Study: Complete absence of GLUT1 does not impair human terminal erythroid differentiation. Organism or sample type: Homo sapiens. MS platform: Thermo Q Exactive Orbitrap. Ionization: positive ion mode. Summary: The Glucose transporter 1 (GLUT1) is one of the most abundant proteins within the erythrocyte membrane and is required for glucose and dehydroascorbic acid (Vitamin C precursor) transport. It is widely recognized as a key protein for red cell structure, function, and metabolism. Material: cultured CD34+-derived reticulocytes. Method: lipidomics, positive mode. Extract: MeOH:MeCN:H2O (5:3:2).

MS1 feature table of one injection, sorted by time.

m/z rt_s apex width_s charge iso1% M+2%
562.835 113 1.6e5 5 - - -
410.374 113 1.4e5 5 - - -
421.271 113 1.3e5 5 - - -
308.091 113 1.0e5 7 - - -
352.321 113 1.0e5 5 - - -
394.353 113 9.0e4 12 - - -
672.525 113 4.0e4 7 - - -
415.281 113 2.8e4 9 - - -
401.342 113 2.6e4 9 - - -
155.107 113 2.3e4 78 - - -
199.181 113 2.2e4 69 - - -
190.012 113 2.1e4 7 - - -
267.159 113 2.0e4 9 - - -
606.413 114 1.7e5 5 - - -
491.293 114 1.7e5 10 - - -
609.396 114 7.6e4 5 - - -
628.499 114 7.1e4 8 - - -
604.361 114 5.3e4 5 - - -
377.326 114 4.7e4 12 - - -
507.363 114 3.4e4 8 - - -
662.439 115 1.2e5 9 1 39 -
506.324 115 1.2e5 5 - - -
584.473 115 1.0e5 8 1 37 -
420.332 115 9.5e4 14 - - -
536.371 115 9.1e4 8 - - -
730.465 115 6.7e4 5 - - -
461.359 115 4.8e4 7 - - -
171.138 115 4.7e4 36 - - -
540.447 116 1.4e5 9 1 31 -
634.444 116 1.4e5 8 - - -
399.326 116 1.3e5 6 - - -
820.567 116 5.3e4 22 - - -
417.336 118 1.1e5 9 - - -
674.438 118 8.2e4 5 - - -
263.237 118 3.1e4 6 - - -
676.454 119 1.7e5 8 1 42 -
551.387 119 1.1e5 8 - - -
788.509 119 9.1e4 5 - - -
846.549 119 7.3e4 16 - - -
636.459 119 7.0e4 12 - - -
804.538 119 5.6e4 22 1 77 -
676.418 119 4.5e4 10 - - -
134.118 119 3.4e4 138 - - -
297.279 119 3.3e4 29 - - -
493.363 119 3.3e4 12 - - -
517.348 119 3.2e4 6 - - -
430.389 120 1.5e5 5 - - -
794.553 120 1.4e5 9 - - -
439.342 120 1.2e5 6 - - -
381.315 120 1.1e5 9 - - -
590.382 120 9.4e4 8 - - -
706.466 120 8.1e4 8 - - -
353.341 120 7.0e4 9 - - -
295.227 120 6.6e4 8 - - -
864.558 120 5.1e4 10 - - -
1116.243 120 4.1e4 107 - - -
263.160 120 3.4e4 61 - - -
984.233 120 3.3e4 90 - - -
632.392 120 3.0e4 6 - - -
294.178 120 2.8e4 86 - - -
848.563 122 1.7e5 8 1 46 -
592.397 122 1.2e5 6 - - -
501.332 122 1.1e5 10 2 66 -
690.468 122 1.1e5 5 - - -
828.537 122 7.3e4 18 1 45 -
876.523 122 6.7e4 9 - - -
648.423 122 5.2e4 12 - - -
822.546 122 3.9e4 8 - - -
173.129 122 3.8e4 129 - - -
878.539 122 3.8e4 8 - - -
980.278 122 3.5e4 111 - - -
844.532 122 3.5e4 6 - - -
982.278 122 3.3e4 95 - - -
237.221 122 2.5e4 25 - - -
474.268 122 2.5e4 13 - - -
552.403 123 1.7e5 5 - - -
408.368 123 1.1e5 8 - - -
163.112 123 9.1e4 5 - - -
341.175 123 8.8e4 9 - - -
714.475 123 8.5e4 9 - - -
734.496 123 8.1e4 10 - - -
391.341 123 6.6e4 6 - - -
700.454 123 5.2e4 9 - - -
918.606 123 4.9e4 14 - - -
153.091 123 3.3e4 107 - - -
847.551 123 2.8e4 10 - - -
376.319 124 9.0e4 7 - - -
385.379 124 8.0e4 5 - - -
319.299 124 6.8e4 7 - - -
212.201 124 4.4e4 5 - - -
263.134 124 2.8e4 11 - - -
355.070 125 1.5e5 5 - - -
606.413 125 4.4e4 11 - - -
313.274 127 1.2e5 13 - - -
393.347 127 9.8e4 5 - - -
282.279 127 9.7e4 5 - - -
258.063 127 3.3e4 5 - - -
177.043 127 3.3e4 22 - - -
158.049 127 2.6e4 13 - - -
244.103 127 2.3e4 8 - - -
860.529 128 1.1e5 14 1 43 -
349.237 128 5.4e4 8 - - -
852.591 128 4.6e4 14 - - -
864.595 128 3.3e4 8 - - -
715.538 129 1.6e5 5 - - -
717.554 129 1.4e5 5 1 42 -
858.514 129 1.1e5 5 - - -
580.398 129 9.2e4 7 - - -
746.532 129 8.4e4 8 1 42 -
900.595 129 5.4e4 13 - - -
890.574 129 3.9e4 21 - - -
183.078 129 3.5e4 136 - - -
381.315 129 3.2e4 8 - - -
372.347 129 2.6e4 5 - - -
265.253 129 2.5e4 8 - - -
874.580 131 1.1e5 18 1 53 -
892.590 131 1.0e5 11 1 54 -
920.622 131 6.4e4 8 - - -
365.321 131 4.8e4 7 - - -
539.478 131 4.6e4 7 - - -
702.469 131 4.2e4 17 - - -
985.235 131 2.3e4 5 - - -
776.543 132 1.0e5 12 1 46 -
445.120 132 9.5e4 12 - - -
704.486 132 6.9e4 7 - - -
483.427 132 4.6e4 8 - - -
172.976 132 3.0e4 21 - - -
898.581 132 2.6e4 9 - - -
233.054 132 2.4e4 9 - - -
706.501 133 1.5e5 5 - - -
786.528 133 1.1e5 8 1 40 -
459.268 133 6.8e4 8 - - -
517.318 133 5.1e4 7 - - -
854.553 133 3.8e4 23 - - -
555.244 133 3.7e4 7 - - -
888.559 133 3.6e4 18 - - -
901.598 133 3.1e4 9 - - -
185.117 133 2.5e4 14 - - -
237.221 133 2.1e4 8 - - -
399.326 135 1.6e5 11 1 29 -
627.461 135 9.7e4 4 - - -
270.279 135 8.2e4 4 - - -
902.611 135 6.9e4 13 1 55 -
718.501 135 6.9e4 7 1 46 -
872.565 135 6.4e4 26 1 53 -
816.538 135 6.4e4 7 - - -
385.234 135 4.4e4 8 - - -
844.569 135 4.3e4 14 - - -
818.553 135 4.3e4 20 - - -
265.143 135 4.0e4 21 - - -
786.492 135 3.9e4 10 - - -
421.306 135 3.6e4 5 - - -
211.144 135 3.4e4 116 - - -
218.107 135 3.1e4 91 - - -
325.310 135 2.7e4 14 - - -
241.180 135 2.2e4 14 - - -
283.226 135 1.8e4 11 - - -
856.570 136 1.4e5 20 1 56 -
620.429 136 1.3e5 5 - - -
413.341 136 1.1e5 8 - - -
226.180 136 1.0e5 7 - - -
271.227 136 1.0e5 9 - - -
209.154 136 9.7e4 5 - - -
340.394 136 8.3e4 7 - - -
788.508 136 4.7e4 16 - - -
229.144 136 2.2e4 12 - - -
395.388 137 8.5e4 5 - - -
314.342 137 7.4e4 5 - - -
429.089 137 6.9e4 7 - - -
904.626 137 6.0e4 16 - - -
864.631 137 5.8e4 9 - - -
842.519 137 3.2e4 13 - - -
870.548 137 2.9e4 9 - - -
309.227 137 2.5e4 8 - - -
294.178 137 2.3e4 10 - - -
744.517 139 5.3e4 14 - - -
531.330 139 3.2e4 8 - - -
184.170 139 2.3e4 14 - - -
478.281 139 2.2e4 17 - - -
848.610 140 1.6e5 5 - - -
774.527 140 7.5e4 16 1 53 -
381.167 140 5.8e4 18 - - -
748.512 140 5.0e4 5 - - -
850.618 140 4.9e4 5 - - -
167.107 140 3.6e4 139 - - -
435.270 140 3.5e4 25 - - -
213.185 140 2.7e4 14 - - -
228.160 140 2.5e4 18 - - -
874.626 141 1.7e5 4 - - -
846.591 141 1.5e5 7 1 50 -
459.285 141 1.1e5 7 - - -
483.271 141 8.2e4 40 - - -
441.224 141 7.2e4 22 - - -
423.214 141 6.5e4 25 - - -
445.233 141 5.3e4 66 - - -
433.254 141 5.1e4 32 - - -
417.259 141 4.9e4 54 - - -
389.228 141 4.3e4 14 - - -
399.228 141 4.1e4 20 - - -
377.228 141 3.8e4 27 - - -
905.630 141 3.2e4 13 - - -
421.255 141 3.2e4 21 - - -
397.141 141 3.1e4 8 - - -
373.233 141 3.0e4 18 - - -
463.301 141 2.9e4 12 - - -
158.154 141 2.6e4 103 - - -
507.416 142 1.4e5 5 - - -
341.305 142 1.2e5 12 - - -
743.570 142 8.1e4 5 - - -
459.305 142 6.5e4 5 - - -
233.149 142 4.5e4 142 - - -
489.281 142 3.2e4 20 - - -
415.244 142 3.0e4 20 - - -
345.202 142 2.6e4 8 - - -
449.361 144 1.3e5 5 - - -
634.444 144 7.6e4 7 - - -
772.511 145 1.0e5 8 1 45 -
814.522 145 5.6e4 19 - - -
732.516 145 5.5e4 8 - - -
581.525 145 4.8e4 5 - - -
339.290 145 3.8e4 23 - - -
464.372 146 1.7e5 5 - - -
843.656 146 1.4e5 6 - - -
365.320 146 1.4e5 5 - - -
746.532 146 1.3e5 6 - - -
730.537 146 1.1e5 12 1 47 -
826.557 146 6.3e4 12 - - -
311.294 146 5.7e4 44 - - -
854.552 146 5.5e4 13 - - -
981.277 146 3.8e4 8 1 74 -
844.535 148 1.4e5 6 1 39 -
190.050 148 1.4e5 5 - - -
139.039 148 1.1e5 5 - - -
888.630 148 9.1e4 10 1 46 -
461.398 148 8.9e4 6 - - -
884.600 148 8.0e4 17 - - -
868.604 148 6.4e4 14 1 72 -
828.574 148 6.2e4 18 - - -
852.537 148 5.3e4 8 - - -
732.551 148 4.8e4 10 - - -
726.543 148 4.5e4 6 - - -
1117.243 148 3.5e4 126 - - -
980.278 148 3.2e4 19 - - -
139.075 148 3.0e4 25 - - -
223.169 148 2.8e4 27 - - -
966.629 149 1.8e5 8 1 52 -
399.347 149 1.4e5 5 - - -
886.615 149 1.4e5 10 1 58 -
702.470 149 1.3e5 5 - - -
798.527 149 8.8e4 15 1 51 -
770.496 149 6.4e4 17 - - -
171.102 149 4.6e4 44 - - -
181.122 149 4.4e4 109 - - -
237.185 149 3.7e4 107 - - -
184.189 149 3.4e4 73 - - -
182.190 149 3.3e4 32 - - -
184.170 149 2.9e4 10 - - -
193.122 149 2.8e4 27 - - -
161.014 149 2.7e4 29 - - -
312.326 150 1.8e5 9 1 23 -
762.561 150 1.2e5 6 - - -
783.535 150 8.1e4 19 - - -
405.300 150 5.9e4 5 - - -
225.160 150 4.2e4 74 - - -
874.626 151 1.4e5 6 1 54 -
437.435 151 8.5e4 5 - - -
881.523 151 5.5e4 5 - - -
570.456 151 3.9e4 26 - - -
459.306 151 3.4e4 19 - - -
754.501 153 1.7e5 6 - - -
748.548 153 1.0e5 12 - - -
828.536 153 8.6e4 15 - - -
740.559 153 7.5e4 5 - - -
866.589 153 5.6e4 13 - - -
213.148 153 3.7e4 89 - - -
255.195 153 2.8e4 47 - - -
770.568 154 1.7e5 9 1 36 -
590.477 154 1.6e5 9 - - -
784.547 154 1.5e5 14 1 49 -
857.515 154 1.1e5 5 - - -
631.504 154 1.0e5 13 - - -
448.269 154 4.2e4 81 - - -
808.547 154 4.0e4 15 - - -
309.227 154 2.8e4 14 - - -
780.517 155 1.3e5 10 - - -
780.553 155 1.2e5 8 1 50 -
649.522 155 9.5e4 12 - - -
810.562 155 6.2e4 8 - - -
870.620 155 5.8e4 17 - - -
282.279 155 4.2e4 5 - - -
806.567 155 3.9e4 9 - - -
283.175 155 2.8e4 10 - - -
259.169 157 9.6e4 6 - - -
441.297 157 8.5e4 8 - - -
820.548 157 6.9e4 6 - - -
783.572 158 1.6e5 14 - - -
746.510 158 1.4e5 9 1 72 -
361.273 158 1.2e5 10 - - -
463.378 158 1.1e5 5 - - -
387.289 158 9.4e4 10 - - -
762.598 158 9.2e4 8 - - -
772.583 158 6.6e4 5 - - -
676.490 158 6.4e4 8 - - -
623.572 158 5.6e4 9 - - -
806.532 158 4.8e4 12 - - -
385.273 158 4.1e4 8 - - -
161.096 158 3.7e4 100 - - -
149.060 158 3.0e4 8 - - -
445.367 159 1.7e5 5 - - -
723.515 159 1.4e5 8 - - -
724.525 159 1.3e5 5 - - -
1004.717 159 9.8e4 5 - - -
809.586 159 9.3e4 9 - - -
209.201 159 7.0e4 66 - - -
829.541 159 4.7e4 15 - - -
265.143 159 4.0e4 19 - - -
150.128 159 3.3e4 36 - - -
630.192 159 3.2e4 10 - - -
363.289 160 1.8e5 10 1 23 -
752.522 160 1.8e5 4 - - -
717.553 160 1.5e5 5 - - -
827.661 160 1.4e5 5 - - -
962.707 160 1.2e5 5 - - -
760.512 160 1.2e5 6 1 44 89
850.596 160 8.0e4 15 1 59 -
445.254 160 3.1e4 13 - - -
491.384 162 1.5e5 5 - - -
782.532 162 1.5e5 19 - - -
575.503 162 1.2e5 5 - - -
852.609 162 1.1e5 9 1 43 -
885.547 162 7.6e4 6 - - -
702.503 162 5.7e4 6 - - -
473.286 162 5.0e4 57 - - -
421.254 162 4.3e4 17 - - -
517.312 162 3.3e4 8 - - -
445.291 162 3.2e4 47 - - -
424.363 162 2.8e4 8 - - -
389.305 163 1.2e5 9 - - -
890.590 163 1.1e5 5 - - -
886.660 163 7.2e4 6 - - -
834.597 163 6.9e4 12 - - -
256.184 163 6.2e4 58 - - -
788.615 163 5.6e4 6 - - -
170.165 163 3.9e4 53 - - -
377.228 163 3.5e4 14 - - -
503.296 163 3.3e4 13 - - -
373.233 163 3.1e4 15 - - -
824.542 164 1.2e5 5 - - -
261.180 164 4.7e4 76 - - -
884.648 167 1.8e5 6 1 49 -
771.623 167 1.7e5 10 1 66 -
862.605 167 1.6e5 5 - - -
707.454 167 1.3e5 6 - - -
651.533 167 1.3e5 5 - - -
692.521 167 1.1e5 8 - - -
611.584 167 9.1e4 18 - - -
769.608 167 8.3e4 9 1 61 -
461.288 167 8.3e4 99 - - -
435.270 167 4.1e4 19 - - -
415.244 167 3.6e4 18 - - -
477.281 167 3.3e4 8 - - -
483.416 168 1.4e5 5 - - -
425.362 168 1.3e5 6 - - -
507.285 168 9.0e4 13 - - -
665.618 168 8.1e4 5 - - -
227.201 168 4.7e4 142 - - -
389.228 168 4.4e4 18 - - -
399.227 168 4.3e4 11 - - -
489.280 168 4.2e4 18 - - -
193.122 168 3.7e4 13 - - -
153.091 168 3.1e4 18 - - -
653.549 169 1.8e5 6 - - -
639.614 169 6.4e4 11 - - -
461.361 169 6.1e4 10 - - -
630.550 171 1.3e5 10 - - -
916.663 171 1.1e5 5 - - -
870.663 171 6.1e4 6 - - -
211.144 171 4.3e4 19 - - -
776.581 172 1.8e5 5 - - -
1265.815 172 8.6e4 10 - - -
170.154 172 3.6e4 76 - - -
418.222 173 1.2e5 58 - - -
467.261 173 1.1e5 8 - - -
159.041 173 8.5e4 18 - - -
163.075 173 6.1e4 124 - - -
269.211 173 5.3e4 152 - - -
752.522 175 1.7e5 5 - - -
185.076 175 1.3e5 14 - - -
247.050 175 7.6e4 14 - - -
251.200 175 5.2e4 127 - - -
876.507 176 7.7e4 8 - - -
313.273 177 1.4e5 6 - - -
1255.836 177 1.2e5 10 - - -
297.082 180 4.6e4 13 - - -
260.056 181 5.9e4 18 - - -
856.648 182 1.8e5 6 1 42 -
806.603 182 1.8e5 8 1 48 -
390.276 182 1.8e5 6 - - -
361.273 182 1.6e5 11 - - -
332.331 182 7.3e4 15 - - -
